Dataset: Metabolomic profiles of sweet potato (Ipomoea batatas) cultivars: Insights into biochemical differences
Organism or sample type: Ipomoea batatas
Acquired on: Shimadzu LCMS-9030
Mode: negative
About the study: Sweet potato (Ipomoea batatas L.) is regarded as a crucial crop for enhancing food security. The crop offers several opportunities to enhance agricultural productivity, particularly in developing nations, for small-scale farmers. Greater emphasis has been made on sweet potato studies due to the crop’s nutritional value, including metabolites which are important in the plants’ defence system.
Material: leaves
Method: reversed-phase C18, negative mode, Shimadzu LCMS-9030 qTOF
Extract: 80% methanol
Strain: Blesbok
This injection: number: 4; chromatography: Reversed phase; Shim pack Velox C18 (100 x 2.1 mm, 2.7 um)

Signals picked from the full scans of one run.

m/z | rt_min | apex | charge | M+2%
338.869 | 11.83 | 1.6e3 | - | -
278.853 | 11.83 | 9.2e2 | - | -
521.775 | 11.83 | 8.1e2 | - | -
424.784 | 11.83 | 2.5e3 | - | -
492.772 | 11.83 | 1.3e3 | - | -
196.887 | 11.84 | 2.0e3 | - | -
396.789 | 11.84 | 1.8e3 | - | -
395.783 | 11.84 | 1.2e3 | - | -
306.868 | 11.84 | 1.1e3 | - | -
178.978 | 11.84 | 8.9e2 | - | -
556.725 | 11.84 | 8.4e2 | - | -
307.857 | 11.87 | 2.4e3 | - | -
338.874 | 11.87 | 9.2e2 | - | -
338.864 | 11.88 | 1.4e3 | - | -
408.791 | 11.88 | 9.8e2 | - | -
453.787 | 11.88 | 8.6e2 | - | -
375.844 | 11.99 | 8.2e2 | - | -
240.911 | 12.01 | 8.8e2 | - | -
375.844 | 12.17 | 8.8e2 | - | -
196.888 | 12.22 | 8.8e2 | - | -
326.904 | 12.27 | 8.6e2 | - | -
145.930 | 12.37 | 1.0e3 | - | -
326.904 | 12.52 | 8.1e2 | - | -
235.926 | 12.70 | 8.1e2 | - | -
